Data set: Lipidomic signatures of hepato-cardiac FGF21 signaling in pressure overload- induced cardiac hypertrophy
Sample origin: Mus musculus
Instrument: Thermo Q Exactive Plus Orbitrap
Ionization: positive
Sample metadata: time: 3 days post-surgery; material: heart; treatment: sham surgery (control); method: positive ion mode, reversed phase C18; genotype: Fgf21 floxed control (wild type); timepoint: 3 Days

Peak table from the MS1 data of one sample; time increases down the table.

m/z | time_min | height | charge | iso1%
732.5904 | 13.48 | 9.3e5 | 1 | 38
1363.9240 | 13.48 | 7.1e5 | - | -
604.6022 | 13.48 | 3.1e5 | 1 | 46
812.6158 | 13.48 | 1.9e5 | - | -
283.1748 | 13.48 | 1.4e5 | - | -
339.3443 | 13.48 | 1.1e5 | - | -
682.4875 | 13.48 | 8.8e4 | - | -
688.5874 | 13.51 | 1.8e6 | - | -
838.6289 | 13.51 | 6.9e5 | 1 | 50
808.6216 | 13.51 | 5.6e5 | - | -
339.2887 | 13.51 | 3.6e5 | - | -
839.6984 | 13.51 | 3.6e5 | - | -
844.6693 | 13.51 | 3.0e5 | - | -
542.5658 | 13.51 | 2.6e5 | - | -
818.6069 | 13.51 | 2.4e5 | - | -
601.5191 | 13.51 | 1.3e5 | - | -
668.6188 | 13.51 | 8.6e4 | - | -
288.1802 | 13.51 | 7.0e4 | - | -
848.6153 | 13.55 | 6.7e5 | - | -
425.4904 | 13.55 | 2.5e5 | - | -
788.6182 | 13.57 | 6.8e5 | - | -
892.6787 | 13.57 | 3.7e5 | 1 | 53
846.6211 | 13.57 | 2.2e5 | 1 | 45
742.6201 | 13.57 | 1.1e5 | - | -
758.6066 | 13.60 | 1.3e6 | 1 | 47
643.5274 | 13.60 | 1.1e6 | - | -
337.2730 | 13.60 | 5.2e5 | - | -
866.6633 | 13.60 | 4.1e5 | - | -
694.4962 | 13.60 | 2.0e5 | 1 | 53
762.6364 | 13.60 | 1.1e5 | - | -
352.2325 | 13.60 | 7.8e4 | - | -
698.2555 | 13.64 | 8.9e5 | - | -
746.6091 | 13.64 | 7.2e5 | - | -
806.6486 | 13.64 | 7.0e5 | - | -
169.1698 | 13.64 | 6.4e5 | - | -
800.6171 | 13.64 | 6.4e5 | - | -
796.5828 | 13.64 | 5.9e5 | - | -
638.6088 | 13.64 | 2.4e5 | 1 | 43
756.6354 | 13.64 | 1.9e5 | 1 | 55
798.6823 | 13.64 | 9.2e4 | - | -
816.7036 | 13.67 | 1.3e6 | - | -
868.6790 | 13.67 | 9.5e5 | 1 | 49
850.6314 | 13.67 | 4.8e5 | - | -
158.1538 | 13.67 | 1.6e5 | - | -
744.5911 | 13.67 | 1.3e5 | - | -
864.6449 | 13.67 | 1.2e5 | - | -
790.6888 | 13.71 | 1.1e6 | - | -
824.6168 | 13.71 | 7.7e5 | 1 | 50
709.5153 | 13.71 | 5.0e5 | 1 | 25
811.6678 | 13.71 | 2.0e5 | - | -
724.5342 | 13.71 | 1.8e5 | - | -
728.5950 | 13.71 | 1.2e5 | - | -
570.5971 | 13.71 | 7.4e4 | - | -
827.6994 | 13.74 | 1.7e6 | 1 | 50
909.7077 | 13.74 | 6.9e5 | 1 | 66
904.6788 | 13.74 | 3.4e5 | 1 | 57
684.2031 | 13.74 | 7.1e4 | - | -
332.2433 | 13.74 | 7.0e4 | - | -
833.7099 | 13.76 | 1.1e6 | 1 | 47
859.7378 | 13.76 | 3.7e5 | - | -
707.4916 | 13.76 | 2.1e5 | 1 | 43
732.6267 | 13.76 | 1.3e5 | - | -
892.6559 | 13.76 | 8.6e4 | - | -
170.1174 | 13.76 | 7.4e4 | - | -
804.6485 | 13.78 | 5.7e5 | 1 | 46
721.5072 | 13.78 | 4.7e5 | 1 | 49
858.6372 | 13.78 | 2.8e5 | - | -
651.6513 | 13.78 | 2.7e5 | - | -
902.6995 | 13.78 | 1.2e5 | - | -
840.6449 | 13.78 | 1.0e5 | - | -
830.6630 | 13.80 | 9.5e5 | 1 | 57
694.7189 | 13.80 | 5.2e5 | 1 | 49
596.5976 | 13.80 | 5.1e5 | - | -
808.6219 | 13.80 | 4.3e5 | 1 | 47
639.6595 | 13.80 | 2.6e5 | 1 | 26
908.6442 | 13.80 | 1.5e5 | 1 | 51
775.6417 | 13.80 | 1.1e5 | - | -
876.6846 | 13.80 | 1.1e5 | - | -
881.6239 | 13.80 | 7.3e4 | - | -
680.7033 | 13.82 | 1.1e6 | 1 | 45
593.5984 | 13.82 | 8.9e5 | 1 | 40
832.6216 | 13.82 | 5.8e5 | 1 | 55
550.6286 | 13.82 | 4.5e5 | 1 | 41
162.0760 | 13.82 | 6.9e4 | - | -
722.5276 | 13.84 | 1.5e6 | - | -
666.6403 | 13.84 | 6.4e5 | 1 | 44
778.5540 | 13.84 | 1.4e5 | - | -
522.5972 | 13.84 | 1.1e5 | - | -
708.5120 | 13.86 | 1.1e6 | - | -
665.4605 | 13.87 | 2.4e5 | - | -
680.5831 | 13.89 | 1.3e6 | 1 | 44
695.7035 | 13.89 | 1.0e6 | 1 | 46
630.5802 | 13.89 | 9.6e5 | - | -
709.7190 | 13.89 | 9.5e5 | 1 | 47
666.6517 | 13.89 | 7.4e5 | - | -
722.6300 | 13.89 | 5.9e5 | - | -
652.6363 | 13.89 | 5.0e5 | - | -
740.6409 | 13.89 | 9.3e4 | - | -
732.5912 | 13.92 | 1.1e6 | 1 | 45
640.6247 | 13.92 | 9.6e5 | 1 | 41
596.5983 | 13.92 | 6.9e5 | 1 | 40
820.6647 | 13.92 | 4.1e5 | - | -
754.5730 | 13.92 | 2.2e5 | - | -
737.5468 | 13.92 | 2.2e5 | - | -
685.4360 | 13.92 | 1.1e5 | - | -
662.6065 | 13.92 | 1.0e5 | - | -
668.6571 | 13.92 | 8.0e4 | - | -
758.6067 | 13.93 | 1.1e6 | 1 | 46
798.6827 | 13.93 | 9.5e5 | 1 | 50
776.6533 | 13.93 | 7.8e5 | 1 | 46
706.5988 | 13.93 | 6.1e5 | - | -
802.6701 | 13.93 | 5.0e5 | 1 | 45
780.5882 | 13.93 | 2.1e5 | - | -
721.7186 | 13.95 | 9.5e5 | 1 | 48
735.7343 | 13.95 | 7.5e5 | - | -
692.6667 | 13.95 | 6.7e5 | - | -
656.5949 | 13.95 | 6.7e5 | - | -
625.6438 | 13.95 | 5.2e5 | - | -
678.6512 | 13.95 | 4.5e5 | - | -
625.6326 | 13.95 | 8.2e4 | - | -
529.4401 | 13.95 | 7.0e4 | - | -
918.6946 | 13.99 | 5.9e5 | 1 | 59
680.4806 | 13.99 | 5.0e5 | - | -
856.6789 | 13.99 | 4.5e5 | 1 | 61
736.5433 | 13.99 | 4.2e5 | - | -
838.6322 | 13.99 | 2.1e5 | - | -
668.6941 | 13.99 | 7.4e4 | - | -
485.3879 | 13.99 | 7.0e4 | - | -
723.5310 | 14.01 | 7.0e5 | - | -
804.7050 | 14.01 | 3.2e5 | - | -
779.5577 | 14.01 | 9.6e4 | - | -
841.7149 | 14.03 | 4.7e5 | 1 | 60
760.6222 | 14.03 | 3.7e5 | 1 | 51
640.5879 | 14.03 | 2.8e5 | - | -
540.5352 | 14.03 | 1.5e5 | - | -
626.6473 | 14.03 | 1.1e5 | - | -
895.6404 | 14.03 | 7.6e4 | - | -
298.3465 | 14.03 | 7.0e4 | - | -
184.0732 | 14.04 | 7.8e5 | - | -
785.6198 | 14.04 | 6.1e5 | - | -
197.0806 | 14.04 | 4.0e5 | - | -
666.6034 | 14.04 | 2.6e5 | 1 | 45
873.7529 | 14.04 | 2.5e5 | - | -
582.5932 | 14.04 | 1.3e5 | - | -
854.6582 | 14.04 | 1.2e5 | - | -
746.6421 | 14.04 | 1.1e5 | - | -
180.1018 | 14.04 | 9.9e4 | - | -
772.6239 | 14.07 | 1.5e6 | - | -
844.6785 | 14.07 | 1.5e6 | 1 | 53
786.6397 | 14.07 | 1.4e6 | - | -
624.6405 | 14.07 | 1.3e6 | - | -
818.6641 | 14.07 | 1.0e6 | 1 | 55
537.5355 | 14.07 | 6.7e5 | 1 | 36
638.6561 | 14.07 | 6.6e5 | - | -
828.6845 | 14.07 | 4.4e5 | 1 | 56
774.6329 | 14.07 | 2.6e5 | - | -
596.6093 | 14.07 | 2.4e5 | 1 | 44
676.6718 | 14.07 | 2.0e5 | 1 | 46
784.6231 | 14.07 | 1.8e5 | - | -
473.2647 | 14.07 | 1.7e5 | - | -
589.5670 | 14.07 | 1.3e5 | 1 | 61
838.1824 | 14.07 | 1.1e5 | - | -
922.6596 | 14.10 | 1.8e5 | 1 | 46
690.6876 | 14.10 | 1.0e5 | - | -
866.6609 | 14.10 | 9.7e4 | - | -
575.5037 | 14.12 | 2.0e5 | - | -
735.7340 | 14.15 | 1.6e6 | 1 | 49
670.6109 | 14.15 | 1.1e6 | - | -
749.7497 | 14.15 | 1.1e6 | 1 | 52
706.6825 | 14.15 | 1.1e6 | - | -
707.7030 | 14.15 | 4.7e5 | - | -
654.6396 | 14.15 | 4.3e5 | 1 | 42
894.6949 | 14.15 | 2.5e5 | 1 | 58
772.2740 | 14.15 | 2.5e5 | - | -
346.2219 | 14.15 | 1.5e5 | - | -
874.6532 | 14.15 | 1.3e5 | - | -
176.1280 | 14.15 | 1.3e5 | - | -
681.6870 | 14.16 | 1.7e6 | - | -
666.6512 | 14.16 | 1.5e6 | - | -
651.5349 | 14.16 | 1.4e5 | 1 | 49
374.2169 | 14.16 | 8.0e4 | - | -
567.5738 | 14.16 | 6.9e4 | - | -
812.6982 | 14.19 | 1.6e6 | 1 | 50
834.6790 | 14.19 | 7.2e5 | - | -
802.6331 | 14.19 | 4.1e5 | 1 | 49
1054.7835 | 14.19 | 1.7e5 | - | -
728.6042 | 14.19 | 1.2e5 | - | -
1141.8888 | 14.19 | 1.1e5 | - | -
1076.7642 | 14.19 | 9.2e4 | - | -
272.1852 | 14.19 | 7.4e4 | - | -
577.5196 | 14.21 | 1.5e5 | - | -
896.7111 | 14.21 | 9.0e4 | - | -
824.6143 | 14.21 | 8.2e4 | - | -
852.6483 | 14.22 | 6.0e5 | 1 | 59
870.6954 | 14.24 | 1.6e6 | 1 | 57
670.6124 | 14.24 | 1.4e6 | 1 | 38
735.7349 | 14.24 | 1.3e6 | - | -
749.7506 | 14.24 | 1.1e6 | - | -
706.6831 | 14.24 | 1.1e6 | 1 | 43
692.6675 | 14.24 | 6.3e5 | - | -
892.6771 | 14.24 | 1.4e5 | 1 | 66
764.5247 | 14.26 | 1.1e5 | - | -
819.7249 | 14.26 | 1.0e5 | - | -
225.2091 | 14.27 | 4.7e5 | - | -
656.5832 | 14.29 | 3.0e5 | 1 | 40
838.6169 | 14.29 | 2.1e5 | - | -
698.6303 | 14.29 | 1.6e5 | - | -
227.2061 | 14.29 | 1.6e5 | - | -
684.6147 | 14.29 | 9.8e4 | - | -
828.6492 | 14.30 | 3.5e5 | 1 | 50
906.2605 | 14.32 | 5.2e5 | 1 | 79
682.5991 | 14.32 | 4.8e5 | 1 | 46
724.6460 | 14.32 | 2.2e5 | - | -
651.6504 | 14.32 | 1.8e5 | - | -
1074.7901 | 14.32 | 8.0e4 | - | -
708.6150 | 14.33 | 8.4e5 | 1 | 47
750.6618 | 14.33 | 3.9e5 | 1 | 51
851.6984 | 14.33 | 3.3e5 | 1 | 47
882.7095 | 14.33 | 2.7e5 | 1 | 59
736.6466 | 14.33 | 2.2e5 | - | -
846.6384 | 14.33 | 2.0e5 | 1 | 58
868.6942 | 14.33 | 1.9e5 | - | -
792.7090 | 14.33 | 1.7e5 | - | -
348.2376 | 14.33 | 1.3e5 | - | -
793.6136 | 14.33 | 1.0e5 | - | -
624.6302 | 14.35 | 5.7e5 | 1 | 40
734.6305 | 14.35 | 2.7e5 | 1 | 49
239.2246 | 14.35 | 2.0e5 | - | -
832.6796 | 14.35 | 1.9e5 | 1 | 56
858.6952 | 14.36 | 1.9e5 | 1 | 52
662.6451 | 14.38 | 5.0e5 | 1 | 43
644.6343 | 14.38 | 2.3e5 | - | -
213.1905 | 14.38 | 1.4e5 | - | -
760.6442 | 14.38 | 8.0e4 | - | -
668.6555 | 14.39 | 7.9e5 | 1 | 48
577.5195 | 14.39 | 6.0e5 | 1 | 39
1028.7898 | 14.39 | 3.8e5 | 1 | 68
1033.7447 | 14.39 | 2.4e5 | 1 | 65
1098.8678 | 14.39 | 1.3e5 | - | -
694.6825 | 14.41 | 1.1e6 | - | -
680.6667 | 14.41 | 5.1e5 | - | -
515.4243 | 14.41 | 2.8e5 | 1 | 38
1117.8885 | 14.41 | 2.4e5 | - | -
1131.9038 | 14.41 | 2.3e5 | - | -
1089.8580 | 14.41 | 1.3e5 | - | -
826.7132 | 14.41 | 1.1e5 | - | -
428.3006 | 14.41 | 9.0e4 | - | -
1030.7824 | 14.42 | 6.3e5 | 1 | 68
651.5347 | 14.42 | 3.7e5 | 1 | 42
282.2787 | 14.42 | 2.6e5 | - | -
1052.7653 | 14.42 | 2.2e5 | - | -
786.6376 | 14.42 | 1.7e5 | 1 | 60
500.3710 | 14.42 | 1.4e5 | - | -
394.2796 | 14.42 | 1.3e5 | - | -
529.4400 | 14.42 | 1.3e5 | - | -
488.3217 | 14.42 | 1.2e5 | - | -
404.3004 | 14.42 | 1.2e5 | - | -
488.3580 | 14.42 | 8.1e4 | - | -
444.3318 | 14.42 | 7.9e4 | - | -
414.3212 | 14.42 | 7.6e4 | - | -
795.6294 | 14.46 | 1.4e6 | 1 | 73
812.6575 | 14.46 | 1.4e6 | - | -
835.5997 | 14.46 | 1.2e6 | 1 | 55
841.6803 | 14.46 | 9.7e5 | - | -
624.6289 | 14.46 | 6.7e5 | - | -
778.5902 | 14.46 | 2.5e5 | - | -
450.3062 | 14.46 | 1.7e5 | - | -
603.5345 | 14.46 | 1.6e5 | - | -
460.3267 | 14.46 | 1.5e5 | - | -
420.2953 | 14.46 | 1.5e5 | - | -
228.1956 | 14.46 | 1.5e5 | - | -
222.1486 | 14.46 | 1.4e5 | - | -
358.2585 | 14.46 | 1.4e5 | - | -
176.1392 | 14.46 | 1.2e5 | - | -
830.6997 | 14.46 | 1.1e5 | - | -
272.2580 | 14.46 | 1.1e5 | - | -
330.2274 | 14.46 | 9.9e4 | - | -
316.2114 | 14.46 | 9.8e4 | - | -
885.7151 | 14.46 | 9.7e4 | - | -
532.3848 | 14.46 | 9.7e4 | - | -
418.3160 | 14.46 | 9.6e4 | - | -
446.2748 | 14.46 | 8.7e4 | - | -
342.2270 | 14.46 | 8.5e4 | - | -
518.3691 | 14.46 | 8.3e4 | - | -
432.2379 | 14.46 | 8.2e4 | - | -
530.3690 | 14.46 | 8.0e4 | - | -
442.3164 | 14.46 | 7.7e4 | - | -
236.1644 | 14.46 | 7.4e4 | - | -
433.2988 | 14.46 | 7.4e4 | - | -
536.3434 | 14.46 | 7.2e4 | - | -
534.3636 | 14.46 | 7.1e4 | - | -
389.2724 | 14.46 | 6.9e4 | - | -
804.6857 | 14.49 | 1.3e5 | - | -
884.7111 | 14.49 | 1.1e5 | - | -
695.5043 | 14.51 | 1.1e6 | 1 | 49
642.6041 | 14.51 | 1.5e5 | - | -
668.6193 | 14.51 | 9.4e4 | - | -
812.6967 | 14.54 | 1.1e5 | - | -
356.2429 | 14.54 | 8.9e4 | - | -
562.4039 | 14.54 | 7.5e4 | - | -
211.1935 | 14.56 | 4.2e5 | - | -
786.6604 | 14.56 | 1.4e5 | - | -
372.2376 | 14.56 | 7.2e4 | - | -
370.2584 | 14.57 | 9.5e4 | - | -
800.6461 | 14.57 | 9.4e4 | - | -
238.2124 | 14.57 | 7.6e4 | - | -
638.6452 | 14.59 | 2.1e5 | - | -
252.2280 | 14.59 | 8.6e4 | - | -
854.7447 | 14.60 | 9.0e4 | 1 | 59
608.6344 | 14.62 | 4.2e5 | - | -
366.2482 | 14.62 | 1.4e5 | - | -
320.2064 | 14.62 | 1.3e5 | - | -
846.6948 | 14.63 | 8.3e5 | 1 | 51
843.7314 | 14.63 | 5.3e5 | 1 | 56
1101.8929 | 14.63 | 2.1e5 | - | -
1073.8626 | 14.63 | 1.8e5 | - | -
434.3111 | 14.63 | 1.5e5 | - | -
1486.9744 | 14.63 | 1.3e5 | - | -
420.2589 | 14.63 | 1.2e5 | - | -
251.1962 | 14.63 | 1.2e5 | - | -
595.4723 | 14.63 | 1.1e5 | - | -
506.3324 | 14.63 | 1.1e5 | - | -
408.2953 | 14.63 | 1.0e5 | - | -
386.2534 | 14.63 | 1.0e5 | - | -
432.2591 | 14.63 | 8.9e4 | - | -
326.3779 | 14.63 | 8.7e4 | - | -
518.3322 | 14.63 | 8.3e4 | - | -
374.2897 | 14.63 | 8.2e4 | - | -
346.2584 | 14.63 | 8.1e4 | - | -
348.2012 | 14.63 | 7.7e4 | - | -
546.3639 | 14.63 | 7.2e4 | - | -
378.2120 | 14.63 | 7.1e4 | - | -
709.7181 | 14.65 | 1.2e6 | - | -
830.6626 | 14.65 | 1.0e6 | 1 | 47
694.6820 | 14.65 | 7.3e5 | - | -
1495.9623 | 14.65 | 6.7e5 | 1 | 85
672.6259 | 14.65 | 3.2e5 | - | -
792.5534 | 14.65 | 2.9e5 | 1 | 41
577.5190 | 14.65 | 2.5e5 | - | -
682.6708 | 14.65 | 1.9e5 | - | -
764.5236 | 14.65 | 1.7e5 | - | -
392.2638 | 14.65 | 1.6e5 | - | -
1014.7881 | 14.65 | 1.6e5 | - | -
464.3218 | 14.65 | 1.2e5 | - | -
474.3061 | 14.65 | 1.1e5 | - | -
400.2690 | 14.65 | 1.0e5 | - | -
840.7278 | 14.65 | 9.9e4 | - | -
478.3010 | 14.65 | 9.6e4 | - | -
760.6444 | 14.65 | 9.2e4 | - | -
490.3011 | 14.65 | 8.7e4 | - | -
811.6052 | 14.65 | 7.7e4 | - | -
336.2007 | 14.65 | 7.7e4 | - | -
187.0614 | 14.65 | 7.5e4 | - | -
181.1222 | 14.65 | 7.5e4 | - | -
486.3430 | 14.65 | 7.3e4 | - | -
500.3222 | 14.65 | 6.9e4 | - | -
384.2742 | 14.65 | 6.9e4 | - | -
786.7005 | 14.68 | 1.9e6 | 1 | 51
800.7161 | 14.68 | 7.4e5 | 1 | 44
758.6686 | 14.68 | 4.7e5 | - | -
684.6132 | 14.68 | 4.5e5 | 1 | 44
1030.7819 | 14.68 | 3.6e5 | - | -
744.6529 | 14.68 | 2.6e5 | - | -
732.6167 | 14.68 | 2.2e5 | - | -
726.6607 | 14.68 | 1.9e5 | - | -
520.3480 | 14.68 | 1.1e5 | - | -
422.2747 | 14.68 | 1.1e5 | - | -
430.2798 | 14.68 | 1.1e5 | - | -
830.5691 | 14.68 | 1.0e5 | - | -
170.0963 | 14.68 | 9.7e4 | - | -
388.2327 | 14.68 | 9.1e4 | - | -
290.1594 | 14.68 | 8.5e4 | - | -
418.2434 | 14.68 | 7.3e4 | - | -
562.3590 | 14.68 | 7.2e4 | - | -
478.3375 | 14.68 | 7.2e4 | - | -
501.4083 | 14.72 | 4.0e5 | 1 | 34
487.3924 | 14.72 | 2.8e5 | - | -
862.6907 | 14.72 | 1.9e5 | 1 | 61
601.5200 | 14.72 | 1.4e5 | - | -
334.2216 | 14.72 | 1.2e5 | - | -
444.2953 | 14.72 | 1.2e5 | - | -
372.2740 | 14.72 | 1.2e5 | - | -
546.4002 | 14.72 | 1.1e5 | - | -
448.3266 | 14.72 | 1.1e5 | - | -
473.3772 | 14.72 | 1.1e5 | - | -
502.3370 | 14.72 | 1.1e5 | - | -
386.2898 | 14.72 | 9.9e4 | - | -
504.3162 | 14.72 | 8.1e4 | - | -
516.3532 | 14.72 | 8.0e4 | - | -
492.3165 | 14.72 | 7.9e4 | - | -
888.7064 | 14.75 | 4.3e5 | 1 | 53
651.5348 | 14.75 | 4.1e5 | - | -
571.4717 | 14.75 | 4.0e5 | - | -
1421.9447 | 14.75 | 3.0e5 | - | -
310.3097 | 14.75 | 2.5e5 | - | -
302.1958 | 14.75 | 9.6e4 | - | -
1471.9606 | 14.79 | 1.6e6 | 1 | 90
872.7103 | 14.79 | 1.4e6 | 1 | 57
621.4870 | 14.79 | 1.4e6 | 1 | 37
508.3491 | 14.79 | 1.1e6 | - | -
